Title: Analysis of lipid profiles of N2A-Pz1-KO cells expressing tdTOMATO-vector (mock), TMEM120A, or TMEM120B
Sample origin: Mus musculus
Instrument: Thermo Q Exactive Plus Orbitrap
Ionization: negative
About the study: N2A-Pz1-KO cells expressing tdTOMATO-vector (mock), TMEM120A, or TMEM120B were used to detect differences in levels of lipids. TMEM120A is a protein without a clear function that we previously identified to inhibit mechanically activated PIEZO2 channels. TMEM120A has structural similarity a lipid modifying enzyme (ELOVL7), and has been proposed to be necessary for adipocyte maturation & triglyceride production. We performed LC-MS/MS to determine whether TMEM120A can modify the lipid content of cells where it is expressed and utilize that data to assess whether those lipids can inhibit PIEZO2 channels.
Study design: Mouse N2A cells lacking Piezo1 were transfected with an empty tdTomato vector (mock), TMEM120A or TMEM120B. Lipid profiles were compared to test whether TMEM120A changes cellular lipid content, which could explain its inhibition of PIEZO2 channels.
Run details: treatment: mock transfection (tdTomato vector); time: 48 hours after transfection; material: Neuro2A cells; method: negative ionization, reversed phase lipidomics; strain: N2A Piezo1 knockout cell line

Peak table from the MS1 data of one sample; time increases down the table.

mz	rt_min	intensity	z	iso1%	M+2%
286.0390	17.20	8.2e4	-	-	-
257.2399	17.22	1.2e5	-	-	-
958.9215	17.22	9.5e4	1	68	28
429.0539	17.22	6.5e4	-	-	-
365.9561	17.23	5.3e4	-	-	-
345.9686	17.23	5.2e4	-	-	-
239.1290	17.26	9.5e4	-	-	-
429.0533	17.26	8.0e4	-	-	-
286.0390	17.27	8.6e4	-	-	-
619.9232	17.31	5.4e4	-	-	-
271.2279	17.33	5.0e4	-	-	-
313.1646	17.34	5.4e4	-	-	-
286.0390	17.36	9.7e4	-	-	-
429.0539	17.36	9.1e4	-	-	-
429.0536	17.39	8.1e4	-	-	-
1053.8876	17.42	6.1e4	1	90	34
241.2174	17.45	2.5e5	-	-	-
429.0529	17.45	7.9e4	-	-	-
341.0923	17.48	8.2e4	-	-	-
242.1763	17.49	4.1e5	1	17	-
427.2830	17.49	1.0e5	-	-	-
253.2174	17.50	1.5e5	-	-	-
399.2516	17.50	1.2e5	1	27	-
918.8998	17.50	1.1e5	-	-	-
341.2227	17.50	4.8e4	-	-	-
393.2678	17.50	4.7e4	-	-	-
259.9993	17.50	1.5e5	-	-	-
239.1290	17.50	1.0e5	-	-	-
291.9888	17.50	6.3e4	-	-	-
246.0384	17.50	4.7e4	-	-	-
340.2104	17.51	9.5e4	-	-	-
228.1605	17.51	4.9e4	-	-	-
292.0250	17.52	1.4e5	-	-	-
859.8831	17.52	8.2e4	-	-	-
345.0845	17.52	5.8e4	-	-	-
479.3229	17.54	1.6e5	-	-	-
315.0929	17.54	9.2e4	-	-	-
239.0957	17.54	6.6e4	-	-	-
241.0563	17.54	5.2e4	-	-	-
343.1240	17.55	1.6e5	-	-	-
858.8796	17.55	1.4e5	-	-	-
919.9032	17.55	6.8e4	1	42	-
233.1031	17.55	5.6e4	-	-	-
288.0306	17.56	4.0e5	-	-	-
207.0103	17.56	1.4e5	-	-	-
318.9046	17.56	5.9e4	-	-	-
343.0512	17.56	5.1e4	-	-	-
368.2418	17.56	1.1e5	-	-	-
286.0390	17.57	8.6e4	-	-	-
429.0536	17.57	7.1e4	-	-	-
342.0914	17.57	6.9e4	-	-	-
239.1290	17.65	9.2e4	-	-	-
286.0390	17.68	1.1e5	-	-	-
283.1039	17.69	5.4e4	-	-	-
429.0539	17.71	9.8e4	-	-	-
239.1290	17.78	8.3e4	-	-	-
213.1497	17.78	7.9e4	-	-	-
200.9974	17.78	4.9e4	-	-	-
286.0390	17.79	9.5e4	-	-	-
429.0537	17.80	9.1e4	-	-	-
242.2207	17.80	4.8e4	-	-	-
286.0390	17.87	1.1e5	-	-	-
239.1290	17.91	9.1e4	-	-	-
286.0390	17.93	1.1e5	-	-	-
429.0539	17.93	8.9e4	-	-	-
239.0956	17.96	5.6e4	-	-	-
239.0955	17.99	5.7e4	-	-	-
239.1290	18.04	8.9e4	-	-	-
239.1289	18.07	8.8e4	-	-	-
286.0390	18.09	1.0e5	-	-	-
239.0956	18.10	5.6e4	-	-	-
239.1289	18.13	7.4e4	-	-	-
217.0286	18.13	6.4e4	-	-	-
239.1290	18.17	7.9e4	-	-	-
312.1719	18.20	1.8e5	-	-	-
286.0390	18.22	1.2e5	1	12	-
239.1290	18.22	8.1e4	-	-	-
239.0957	18.25	5.9e4	-	-	-
239.1290	18.35	9.4e4	-	-	-
286.0390	18.43	1.4e5	1	12	-
239.0956	18.43	5.5e4	-	-	-
410.1618	18.44	6.2e4	-	-	-
260.9911	18.45	1.4e5	-	-	-
239.1290	18.45	8.0e4	-	-	-
315.0565	18.52	1.9e5	-	-	-
286.0390	18.53	1.1e5	-	-	-
624.9194	18.60	6.9e4	-	-	-
239.1290	18.62	8.3e4	-	-	-
286.0390	18.66	1.3e5	-	-	-
239.1289	18.68	7.2e4	-	-	-
239.1290	18.75	7.9e4	-	-	-
239.1290	18.84	7.2e4	-	-	-
421.2031	18.85	8.4e4	-	-	-
286.0390	18.86	1.4e5	-	-	-
239.1289	18.90	7.5e4	-	-	-
239.1289	18.96	7.2e4	-	-	-
239.0957	18.96	6.1e4	-	-	-
286.0390	19.11	1.3e5	-	-	-
239.1290	19.14	7.9e4	-	-	-
239.1290	19.19	6.4e4	-	-	-
